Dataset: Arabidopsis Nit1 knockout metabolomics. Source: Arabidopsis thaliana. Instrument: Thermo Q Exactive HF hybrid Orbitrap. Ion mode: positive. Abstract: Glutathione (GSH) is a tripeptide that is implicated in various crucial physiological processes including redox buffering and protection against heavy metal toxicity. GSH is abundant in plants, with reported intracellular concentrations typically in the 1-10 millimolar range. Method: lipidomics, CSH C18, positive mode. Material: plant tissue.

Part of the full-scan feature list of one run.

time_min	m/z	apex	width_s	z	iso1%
11.14	209.0812	1.7e6	18	-	-
11.14	681.6349	1.6e6	3	1	56
11.14	562.5358	1.5e6	3	1	29
11.14	327.3052	7.9e5	3	-	-
11.15	974.9129	7.1e5	3	1	45
11.17	1000.9287	1.1e6	6	1	82
11.17	129.1025	6.0e5	38	-	-
11.18	1000.8495	1.5e6	4	-	-
11.18	1027.9475	1.0e6	2	-	-
11.18	951.7794	6.6e5	7	-	-
11.19	960.8791	5.1e5	5	1	25
11.20	214.0744	7.2e5	40	-	-
11.21	808.5506	2.5e6	4	1	46
11.21	404.7785	2.3e6	3	2	48
11.21	984.8884	1.5e6	6	1	36
11.21	1026.9432	1.4e6	4	-	-
11.21	1001.8540	1.1e6	4	-	-
11.21	977.7947	7.5e5	4	1	67
11.23	983.8845	2.5e6	5	-	-
11.23	858.8080	2.0e6	3	1	65
11.25	884.8234	6.5e5	5	1	80
11.26	982.8816	3.7e6	5	-	-
11.26	987.8371	1.2e6	4	1	62
11.27	915.7945	3.6e6	4	1	71
11.27	722.6826	2.9e6	4	1	58
11.27	613.5720	2.2e6	4	1	49
11.27	727.6379	1.3e6	5	1	50
11.27	630.5986	5.8e5	4	1	51
11.29	424.7943	6.9e5	5	2	45
11.30	132.1385	6.8e5	177	-	-
11.30	411.7864	6.5e5	4	2	39
11.30	214.1057	5.7e5	33	-	-
11.31	214.1021	1.4e6	33	-	-
11.31	1006.8968	1.6e6	4	1	69
11.31	551.5558	5.2e5	3	1	39
11.32	846.8079	3.6e6	4	1	65
11.32	851.7639	6.7e5	3	1	82
11.33	413.8020	8.5e5	6	2	48
11.34	150.0269	4.5e6	3	-	-
11.34	413.2669	3.2e6	10	1	28
11.34	302.1450	2.5e6	10	1	13
11.34	216.9231	8.4e5	17	-	-
11.36	279.1528	1.1e6	3	-	-
11.36	863.7625	6.7e5	3	1	59
11.36	369.3527	6.0e5	5	-	-
11.36	903.7945	2.7e6	4	1	70
11.36	858.8080	1.9e6	4	1	79
11.38	131.1626	2.9e6	9	-	-
11.39	905.8003	5.9e5	4	-	-
11.40	613.5719	1.0e6	4	1	48
11.40	915.7946	2.2e6	4	1	73
11.41	132.1385	5.9e5	19	-	-
11.41	279.1416	5.5e5	138	-	-
11.43	323.1972	6.3e5	11	-	-
11.44	545.5091	2.7e6	4	1	51
11.44	846.8079	2.5e6	4	1	67
11.44	784.5502	2.3e6	5	1	48
11.44	392.7786	2.1e6	5	2	36
11.44	851.7630	9.7e5	3	1	71
11.44	950.8735	9.2e5	4	1	84
11.44	872.8234	6.9e5	5	1	62
11.46	998.8192	7.4e5	5	-	-
11.49	425.8020	9.4e5	5	2	71
11.49	1004.9064	9.4e5	5	1	61
11.49	244.2169	9.1e5	4	2	27
11.49	997.8156	8.6e5	5	-	-
11.49	244.4677	7.0e5	4	-	-
11.49	244.2250	5.7e5	4	-	-
11.49	960.8882	3.3e6	6	1	23
11.49	698.6614	2.7e6	4	1	55
11.49	1003.8971	8.8e5	5	-	-
11.52	963.8368	2.8e6	7	1	82
11.52	984.8975	3.7e6	4	1	74
11.52	937.8210	1.8e6	6	1	61
11.52	906.8502	1.7e6	3	1	81
11.54	989.8526	1.1e6	4	1	64
11.55	214.1057	5.5e5	8	-	-
11.56	130.1615	5.3e5	17	-	-
11.57	397.3835	7.2e5	5	1	31
11.58	214.1022	1.6e6	4	-	-
11.59	404.7785	6.1e5	4	2	49
11.59	1010.9126	5.3e5	5	1	85
11.61	891.7943	2.4e6	3	1	68
11.61	917.8098	1.6e6	3	1	68
11.61	279.1528	1.0e6	9	-	-
11.61	1059.0009	9.9e5	4	1	78
11.61	380.2801	9.2e5	90	-	-
11.61	808.5503	8.3e5	5	-	-
11.61	853.7783	7.1e5	2	1	80
11.62	613.5719	2.9e6	3	1	51
11.62	551.5561	1.3e6	3	1	38
11.62	367.2680	1.2e6	98	-	-
11.62	630.5985	1.1e6	3	-	-
11.62	479.3935	7.7e5	39	-	-
11.63	1034.9270	6.7e5	4	1	60
11.65	1016.9178	3.5e6	4	1	92
11.65	145.1014	6.6e5	5	-	-
11.65	187.1484	6.6e5	3	-	-
11.65	752.7247	5.7e5	3	-	-
11.65	261.2582	5.7e5	4	-	-
11.65	241.1954	5.7e5	4	-	-
11.66	175.1484	5.2e6	4	1	19
11.66	135.1170	4.9e6	3	1	8
11.66	257.2267	4.2e6	3	1	21
11.66	149.1327	3.7e6	3	-	-
11.66	189.1640	3.5e6	2	1	11
11.66	203.1797	3.2e6	4	-	-
11.66	259.2424	2.9e6	3	1	14
11.66	386.3782	2.7e6	2	1	34
11.66	229.1955	2.7e6	3	-	-
11.66	219.2110	2.7e6	4	1	11
11.66	707.6720	2.7e6	4	1	58
11.66	287.2738	2.4e6	3	1	14
11.66	233.2268	2.3e6	3	1	12
11.66	273.2580	2.2e6	2	1	14
11.66	217.1953	2.1e6	4	-	-
11.66	215.1798	2.1e6	3	-	-
11.66	285.2579	1.9e6	3	-	-
11.66	205.1955	1.8e6	4	-	-
11.66	247.2424	1.7e6	3	-	-
11.66	133.1014	1.6e6	4	-	-
11.66	301.2894	1.4e6	2	-	-
11.66	201.1641	1.3e6	2	-	-
11.66	245.2268	1.3e6	3	-	-
11.66	163.1483	1.1e6	3	-	-
11.66	179.1797	1.0e6	3	-	-
11.66	193.1954	9.4e5	4	-	-
11.66	299.2739	9.1e5	3	-	-
11.66	367.4025	7.0e5	4	-	-
11.66	447.3477	6.2e5	6	-	-
11.66	207.2111	5.1e5	3	-	-
11.66	181.1710	3.9e6	4	2	14
11.66	181.1762	2.6e6	4	2	15
11.66	181.4218	2.1e6	4	-	-
11.66	313.2892	1.8e6	3	-	-
11.66	181.4269	1.4e6	4	-	-
11.66	938.8703	1.2e6	6	1	70
11.66	745.6273	1.0e6	7	-	-
11.66	271.2425	1.0e6	2	-	-
11.66	737.6953	1.0e6	2	1	33
11.66	131.0857	7.5e5	2	-	-
11.67	725.6254	1.2e6	5	-	-
11.67	751.7079	7.8e5	5	-	-
11.68	360.8262	1.2e6	4	-	-
11.68	378.1841	1.2e6	4	-	-
11.68	304.2133	7.8e5	5	-	-
11.68	159.1171	7.2e5	4	-	-
11.69	367.3369	6.3e5	4	-	-
11.70	812.5810	8.0e5	4	1	57
11.70	214.1056	6.5e5	4	-	-
11.70	746.6309	6.4e5	5	-	-
11.72	836.8235	1.8e6	4	1	64
11.73	912.8549	3.7e6	3	1	77
11.73	613.5723	1.3e6	3	1	44
11.73	891.7943	8.6e5	3	1	66
11.73	413.8022	5.6e5	3	-	-
11.73	952.8864	5.0e6	4	1	76
11.73	931.8263	1.3e6	3	1	60
11.73	226.9517	5.7e5	14	-	-
11.73	957.8418	5.1e5	3	1	83
11.76	477.4466	8.1e5	4	-	-
11.76	599.5560	5.1e5	4	-	-
11.77	698.6614	5.3e6	4	1	56
11.77	244.7210	2.1e6	3	2	17
11.77	244.9717	1.4e6	3	-	-
11.77	999.8305	1.4e6	3	1	66
11.77	244.7290	1.2e6	3	-	-
11.77	244.9798	8.2e5	3	-	-
11.77	1041.8147	7.5e5	3	1	66
11.77	341.3209	7.5e5	4	1	33
11.77	409.3836	7.3e5	4	1	17
11.77	327.3050	7.1e5	4	1	34
11.77	1048.9829	6.9e5	3	1	105
11.77	463.4307	5.6e5	4	-	-
11.77	381.3521	5.3e5	3	1	26
11.77	531.4937	5.1e5	3	1	56
11.78	1005.9151	1.9e6	4	1	73
11.78	214.1014	1.4e6	13	-	-
11.78	784.5500	2.0e6	4	1	55
11.79	1004.9168	8.9e5	3	-	-
11.80	392.7785	1.2e6	4	2	51
11.80	545.5092	1.5e6	4	1	38
11.80	874.8390	1.2e6	3	1	70
11.81	986.9135	2.7e6	5	1	73
11.81	619.6185	1.9e6	4	1	55
11.81	919.8259	1.6e6	3	1	70
11.82	960.8971	5.3e6	3	1	62
11.82	209.0812	2.1e6	4	-	-
11.82	965.8524	1.4e6	3	1	45
11.82	908.8658	9.9e5	3	1	83
11.82	1012.9280	8.1e5	4	1	74
11.82	991.8675	7.3e5	5	1	62
11.83	966.9024	4.8e6	3	1	70
11.83	413.2669	2.6e6	5	1	22
11.83	934.8815	1.3e6	3	1	67
11.83	971.8574	8.4e5	3	1	67
11.83	216.9231	6.2e5	10	-	-
11.83	324.2173	5.6e5	10	-	-
11.86	214.1057	7.0e5	7	-	-
11.86	279.1777	6.1e5	15	-	-
